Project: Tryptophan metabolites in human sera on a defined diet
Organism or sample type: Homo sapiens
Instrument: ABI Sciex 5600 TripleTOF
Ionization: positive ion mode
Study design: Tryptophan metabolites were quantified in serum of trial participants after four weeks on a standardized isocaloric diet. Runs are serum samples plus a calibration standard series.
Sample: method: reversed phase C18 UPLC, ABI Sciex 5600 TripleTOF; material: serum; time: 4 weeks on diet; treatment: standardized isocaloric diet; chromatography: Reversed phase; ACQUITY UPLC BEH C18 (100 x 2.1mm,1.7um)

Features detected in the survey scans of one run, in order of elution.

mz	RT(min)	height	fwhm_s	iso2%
197.099	8.09	8.8e1	16	-
81.942	8.09	5.7e1	23	-
95.056	8.09	4.1e1	16	-
227.150	8.13	6.6e2	16	-
151.089	8.13	4.1e2	11	-
138.990	8.13	7.9e1	48	-
158.096	8.13	4.6e1	16	-
305.191	8.17	6.7e2	14	-
283.183	8.17	6.1e2	7	-
135.128	8.17	5.7e2	7	-
153.142	8.17	5.0e2	9	-
139.088	8.17	4.2e2	16	-
271.183	8.17	3.8e2	14	-
163.126	8.17	2.2e2	14	-
193.101	8.17	2.0e2	14	-
157.100	8.17	1.9e2	16	-
182.980	8.17	1.9e2	11	-
157.982	8.17	1.8e2	32	-
128.982	8.17	1.7e2	23	-
235.156	8.17	1.5e2	11	-
110.969	8.17	1.3e2	48	-
175.994	8.17	1.1e2	41	-
255.186	8.17	9.7e1	16	-
145.114	8.17	8.6e1	25	-
132.113	8.17	6.3e1	16	-
96.051	8.17	5.9e1	11	-
311.180	8.20	3.8e2	11	-
181.140	8.20	3.0e2	11	-
130.061	8.20	2.1e2	60	-
69.998	8.20	1.7e2	64	-
222.171	8.20	1.7e2	21	-
56.015	8.20	5.0e1	34	-
83.945	8.20	4.2e1	44	-
177.108	8.24	5.8e2	7	-
235.118	8.24	1.2e2	16	-
162.011	8.24	4.6e1	21	-
237.134	8.28	6.9e2	9	-
117.944	8.28	6.2e2	57	-
281.167	8.28	3.4e2	11	-
165.106	8.28	9.4e1	57	-
137.071	8.28	5.6e1	14	-
213.131	8.32	5.7e2	16	-
335.164	8.32	5.7e2	21	-
122.106	8.32	4.9e2	55	-
221.136	8.32	4.4e2	12	-
136.073	8.32	3.7e2	30	-
126.980	8.32	3.4e2	12	-
209.100	8.32	3.4e2	21	-
369.395	8.32	3.2e2	18	-
239.114	8.32	2.9e2	28	-
153.105	8.32	2.9e2	14	-
263.154	8.32	2.7e2	16	-
143.972	8.32	2.7e2	23	-
218.125	8.32	2.6e2	21	-
279.188	8.32	2.5e2	14	-
355.111	8.32	2.3e2	14	-
156.981	8.32	2.3e2	23	-
159.978	8.32	2.2e2	57	-
244.063	8.32	2.2e2	21	-
98.991	8.32	2.1e2	21	-
313.178	8.32	1.9e2	41	-
256.217	8.32	1.9e2	28	-
220.203	8.32	1.9e2	23	-
158.133	8.32	1.9e2	21	-
255.259	8.32	1.9e2	23	-
99.976	8.32	1.8e2	55	-
170.133	8.32	1.7e2	18	-
126.066	8.32	1.5e2	44	-
370.398	8.32	1.5e2	28	-
147.127	8.32	1.3e2	32	-
113.044	8.32	1.3e2	48	-
239.261	8.32	1.3e2	25	-
199.188	8.32	1.2e2	18	-
196.118	8.32	1.2e2	14	-
116.080	8.32	1.2e2	14	-
141.104	8.32	1.2e2	18	-
102.961	8.32	1.2e2	18	-
102.099	8.32	1.2e2	25	-
113.069	8.32	7.1e1	57	-
278.203	8.36	3.8e2	14	-
93.077	8.36	3.8e2	12	-
95.093	8.36	3.8e2	9	-
81.076	8.36	3.6e2	9	-
108.089	8.36	1.8e2	60	-
207.157	8.36	1.4e2	14	-
101.066	8.36	9.7e1	28	-
70.996	8.36	8.3e1	37	-
158.017	8.36	7.8e1	23	-
200.114	8.36	4.1e1	14	-
449.318	8.40	8.0e2	12	-
109.074	8.40	4.1e2	11	-
94.971	8.40	3.3e2	11	-
128.962	8.40	3.1e2	16	-
114.101	8.40	2.8e2	39	-
101.971	8.40	2.5e2	11	-
338.245	8.40	2.2e2	14	-
225.280	8.40	2.0e2	12	-
279.152	8.40	2.0e2	21	-
100.083	8.40	1.5e2	18	-
144.010	8.40	7.3e1	25	-
113.116	8.40	6.5e1	21	-
249.136	8.43	3.8e2	23	-
191.123	8.43	1.8e2	32	-
167.122	8.43	1.4e2	62	-
61.011	8.43	1.2e2	30	-
59.052	8.43	9.2e1	76	-
102.021	8.43	9.2e1	53	-
172.008	8.43	7.3e1	23	-
132.077	8.43	7.1e1	51	-
85.001	8.43	6.4e1	62	-
154.980	8.43	5.8e1	16	-
79.004	8.43	4.2e1	23	-
365.279	8.47	7.5e2	9	-
124.975	8.47	5.4e2	39	-
98.969	8.47	5.2e2	55	-
217.127	8.47	4.7e2	32	-
205.106	8.47	3.2e2	62	-
220.133	8.47	3.1e2	34	-
190.951	8.47	2.3e2	18	-
309.259	8.47	1.9e2	14	-
236.963	8.47	1.8e2	25	-
413.312	8.47	1.7e2	34	-
145.969	8.47	1.6e2	9	-
350.268	8.47	1.6e2	28	-
219.122	8.47	1.5e2	11	-
265.169	8.47	1.5e2	11	-
141.000	8.47	1.3e2	67	-
197.175	8.47	1.1e2	18	-
142.978	8.47	1.1e2	60	-
139.051	8.47	1.1e2	18	-
207.119	8.47	9.8e1	23	-
251.152	8.51	5.0e2	16	-
126.971	8.51	2.8e2	14	-
111.089	8.51	1.8e2	18	-
90.513	8.51	1.6e2	21	-
149.036	8.55	3.6e2	64	-
97.072	8.55	3.2e2	21	-
105.078	8.55	1.2e2	39	-
255.185	8.59	2.5e2	14	-
359.143	8.59	1.4e2	18	-
493.356	8.59	1.4e2	16	-
277.243	8.59	6.2e1	21	-
294.273	8.59	6.1e1	18	-
127.087	8.59	5.1e1	37	-
107.094	8.66	8.2e2	9	-
135.092	8.66	7.0e2	12	-
143.119	8.66	6.8e2	16	-
193.140	8.66	5.6e2	16	-
215.080	8.66	5.4e2	14	-
83.091	8.66	3.7e2	16	-
234.112	8.66	1.8e2	25	-
233.101	8.66	1.3e2	16	-
77.043	8.66	6.8e1	23	-
195.157	8.70	4.5e2	12	-
246.269	8.70	2.2e2	7	-
301.173	8.70	6.6e1	28	-
138.067	8.70	6.3e1	16	-
273.198	8.74	7.2e2	25	-
155.121	8.74	5.2e2	9	-
175.128	8.74	8.3e1	21	-
313.193	8.78	5.7e2	21	-
253.167	8.78	4.9e2	7	-
121.111	8.78	4.8e2	9	-
139.019	8.78	2.6e2	14	-
167.122	8.78	2.2e2	7	-
257.204	8.78	1.2e2	23	-
239.148	8.78	1.1e2	16	-
372.137	8.78	1.0e2	21	-
336.166	8.78	9.6e1	21	-
111.125	8.78	7.3e1	21	-
153.105	8.82	6.9e2	9	-
227.081	8.82	6.4e2	7	-
376.159	8.82	4.8e2	11	-
295.183	8.82	3.9e2	16	-
392.331	8.82	1.3e2	32	-
201.131	8.82	9.0e1	28	-
253.205	8.82	7.5e1	28	-
241.167	8.82	5.1e1	18	-
228.182	8.86	1.3e2	14	-
355.110	8.86	1.0e2	32	-
166.103	8.86	6.5e1	18	-
257.164	8.86	6.5e1	16	-
158.170	8.86	5.4e1	14	-
300.177	8.89	1.4e2	18	-
239.188	8.89	1.3e2	21	-
215.186	8.89	1.1e2	18	-
141.103	8.89	9.3e1	28	-
132.113	8.89	5.6e1	21	-
277.170	8.93	7.3e2	9	-
124.975	8.93	6.4e2	23	-
219.196	8.93	6.4e2	12	-
169.138	8.93	6.0e2	12	-
419.309	8.93	5.7e2	12	-
255.184	8.93	5.5e2	12	-
217.127	8.93	5.3e2	76	-
117.944	8.93	5.2e2	76	-
335.161	8.93	5.0e2	16	-
352.350	8.93	4.8e2	12	-
371.143	8.93	4.6e2	12	-
98.969	8.93	4.5e2	76	-
